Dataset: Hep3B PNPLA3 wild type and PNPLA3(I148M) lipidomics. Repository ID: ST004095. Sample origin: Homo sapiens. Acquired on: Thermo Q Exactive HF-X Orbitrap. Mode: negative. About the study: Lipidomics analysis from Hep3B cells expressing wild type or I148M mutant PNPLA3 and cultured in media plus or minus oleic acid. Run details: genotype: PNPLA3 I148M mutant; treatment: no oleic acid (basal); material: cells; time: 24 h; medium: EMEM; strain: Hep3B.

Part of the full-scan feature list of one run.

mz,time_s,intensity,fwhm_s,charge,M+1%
205.8392,50,1.3e6,3,-,-
316.9477,52,6.7e5,4,1,6
328.9794,53,6.4e5,6,1,16
369.0437,53,4.3e5,7,1,24
244.9079,54,4.8e5,8,1,8
227.0710,57,6.6e5,7,1,14
411.1601,57,4.2e5,11,1,31
305.1182,58,8.5e5,10,1,21
248.9602,68,2.0e6,9,1,5
226.9781,68,6.3e5,11,1,4
293.1758,68,3.9e5,9,-,-
265.1479,69,1.4e6,5,1,12
309.1741,76,3.3e5,7,1,15
311.1686,78,5.1e5,9,1,17
309.1741,90,4.5e5,6,1,15
555.2727,96,5.9e5,6,1,31
433.1807,104,3.3e5,14,1,34
293.1793,108,3.2e5,6,1,14
500.2783,115,3.5e5,7,1,28
509.2884,133,4.8e5,7,1,28
473.2824,148,3.5e5,6,1,32
540.3305,154,1.1e7,10,1,28
248.9601,154,2.6e6,26,1,6
480.3093,154,1.4e6,9,1,24
452.2780,157,8.3e6,7,1,24
226.9780,157,4.9e5,28,-,-
573.3900,163,9.5e6,11,1,29
513.3687,163,9.1e5,9,1,29
566.3461,163,2.0e6,12,1,29
572.3839,163,6.5e5,11,-,-
485.3376,166,4.5e6,6,1,26
478.2937,168,3.2e6,8,1,27
554.3462,192,3.9e5,11,1,31
466.2938,196,4.8e5,7,1,23
327.2329,209,4.8e5,12,1,25
568.3618,239,9.7e6,12,1,31
508.3404,239,1.1e6,11,1,31
226.9781,241,5.3e5,24,-,-
480.3094,243,1.6e7,8,1,25
248.9602,243,3.7e6,17,1,6
548.2971,243,3.5e5,7,1,26
226.9781,315,4.9e5,31,-,-
384.9352,318,4.2e5,23,-,-
725.6416,318,3.3e5,16,1,42
793.6291,326,7.4e5,22,1,48
860.5903,326,4.0e5,20,1,36
813.5977,327,2.5e6,23,1,51
248.9602,328,3.5e6,26,-,-
281.2485,328,3.9e5,11,1,19
762.6005,329,6.8e5,25,1,55
859.5875,329,6.3e5,22,-,-
465.3041,357,1.7e6,7,1,35
508.3406,366,4.7e5,7,1,29
813.5977,372,1.1e6,24,1,52
745.6104,372,9.6e5,28,1,48
793.6291,377,3.7e5,18,1,46
492.3459,405,5.8e5,8,1,32
235.9258,411,1.2e6,4,-,-
231.9313,411,4.7e5,4,-,-
249.9779,411,4.0e5,4,-,-
859.5875,428,8.2e5,9,1,69
813.5977,429,2.7e6,9,1,49
793.6289,429,8.3e5,9,1,45
762.6004,429,7.1e5,47,-,-
384.9352,429,4.8e5,10,1,8
226.9780,449,9.5e5,21,1,4
763.6038,449,4.0e5,22,-,-
865.5026,450,1.9e7,5,1,56
813.5975,450,5.1e6,5,1,49
793.6288,450,1.6e6,6,1,56
745.6102,450,1.4e6,18,1,52
859.5877,450,7.8e5,9,1,70
933.4899,450,6.6e5,5,1,52
725.6413,450,4.9e5,6,1,50
212.9787,451,3.2e5,21,-,-
791.4873,456,1.0e6,7,1,48
536.3721,465,7.3e5,8,1,29
841.5028,466,4.7e5,6,1,49
867.5184,472,6.8e5,6,1,55
817.5030,475,9.8e5,8,1,51
805.5034,495,5.7e5,8,1,49
843.5184,497,4.0e5,9,1,55
867.5187,498,1.5e6,6,1,57
855.5033,504,3.6e5,5,1,49
228.9054,511,3.7e5,102,-,-
796.5140,512,1.2e6,14,1,51
446.3765,517,4.4e5,8,1,33
708.4606,518,3.9e5,7,1,47
793.5029,526,5.8e6,6,1,50
248.9602,526,4.9e6,81,-,-
822.5291,527,1.9e6,24,1,47
734.4764,528,1.8e6,6,1,47
1066.6533,528,5.3e5,6,1,52
855.5031,530,2.5e6,6,1,51
769.5715,534,1.5e6,14,1,46
701.5841,534,5.6e5,16,1,46
859.5876,534,4.9e5,17,-,-
719.4881,534,4.5e5,12,1,57
819.5186,536,2.5e7,11,1,51
813.5980,536,4.4e6,16,1,51
881.5189,536,2.0e6,8,1,52
793.6290,536,1.5e6,17,1,51
887.5059,536,7.9e5,11,1,51
719.5349,537,6.4e6,11,1,44
745.6104,537,1.5e6,11,1,58
725.6416,537,5.5e5,10,1,50
659.5125,538,4.2e5,11,1,39
780.4828,541,6.1e5,8,1,42
745.5046,545,1.1e6,18,1,50
869.5189,548,5.5e5,6,1,50
769.5714,550,6.5e5,29,1,51
795.5195,550,4.9e5,12,-,-
722.4984,552,6.7e6,14,1,43
845.5341,552,7.5e5,9,1,52
745.5507,553,1.4e7,11,1,44
685.5279,553,8.1e5,11,1,50
813.5381,554,5.0e5,12,1,50
769.5047,555,3.3e5,8,1,51
734.4767,555,1.7e6,7,1,47
898.5608,558,4.8e5,11,1,61
810.5310,559,5.5e5,12,1,50
848.5450,561,1.4e6,20,1,53
881.5188,565,6.8e6,5,1,55
760.4920,565,3.4e6,7,1,47
771.5186,565,9.2e5,25,-,-
748.5142,568,7.4e6,23,1,45
836.5455,568,4.9e5,14,1,50
798.5296,569,3.9e6,13,1,49
660.4614,570,3.9e5,8,1,45
907.5345,572,2.4e6,9,1,53
806.4982,576,4.1e6,8,1,60
564.4033,576,1.3e6,7,1,33
710.4770,577,2.3e6,7,1,42
869.5193,577,3.3e5,5,1,44
686.4768,580,8.5e5,9,1,43
795.5193,580,3.2e5,7,-,-
774.5294,581,7.3e6,26,1,45
772.5182,581,5.9e5,38,1,37
874.5609,581,5.7e5,11,1,53
833.5181,582,1.7e6,11,-,-
832.5139,583,1.7e6,9,-,-
776.5359,584,9.2e5,26,-,-
1084.6636,585,4.4e5,8,1,70
857.5188,586,3.7e7,6,1,49
1271.7473,586,1.8e6,8,1,75
925.5064,586,1.1e6,6,1,55
726.6451,586,4.0e5,15,1,27
733.5504,587,7.0e6,12,1,46
786.5044,587,4.0e5,10,1,49
736.4923,588,7.4e6,8,1,47
759.5191,588,5.4e5,13,1,58
797.5348,588,3.7e5,23,-,-
673.5282,589,4.5e5,12,1,42
762.6004,590,3.7e5,21,-,-
821.5345,591,1.1e6,12,1,60
883.5346,591,2.9e7,9,1,53
951.5217,593,9.5e5,9,1,53
782.4982,597,5.1e6,8,1,47
732.4827,597,4.7e6,11,1,41
834.5231,597,6.6e5,8,1,45
836.5450,597,4.0e5,13,1,55
719.4874,598,1.2e6,10,1,48
909.5504,598,5.6e5,10,1,56
736.5177,601,2.3e6,10,1,42
712.4927,601,1.9e6,7,1,41
859.5347,601,1.0e6,10,1,48
745.5034,602,7.3e5,12,1,52
808.5139,603,2.3e6,10,1,49
862.5609,604,3.4e5,11,1,62
892.5324,607,1.3e6,11,1,51
769.5030,607,4.7e5,6,1,39
1604.0896,607,3.7e5,8,1,99
824.5452,608,4.3e7,11,1,51
758.4980,608,2.7e6,10,1,44
764.5248,608,9.4e5,10,-,-
1068.6685,610,7.0e6,8,1,60
1022.6618,610,6.1e5,7,1,57
762.5332,611,3.6e6,10,1,40
851.5637,612,4.8e6,14,-,-
721.5032,612,6.9e5,8,1,61
895.5342,614,6.9e5,6,1,41
850.5604,615,9.1e6,14,-,-
852.5666,615,1.4e6,15,1,24
784.5135,616,8.3e5,9,1,42
736.4925,617,2.9e7,7,1,46
821.5342,617,2.8e6,6,1,53
828.5631,617,1.9e6,6,1,37
804.4796,617,8.3e5,7,1,38
847.5491,618,8.3e5,9,1,60
812.5454,619,1.4e6,12,1,49
800.5449,620,5.0e6,28,1,46
771.5186,621,5.2e5,12,1,58
747.5183,622,5.0e6,11,-,-
859.5344,622,4.5e6,6,1,52
762.5065,623,2.8e7,9,1,49
830.4937,623,8.4e5,9,1,49
719.5865,623,5.0e5,14,1,46
729.6154,624,7.2e6,14,1,49
746.6090,624,1.8e6,17,1,42
883.5343,626,9.0e6,6,1,52
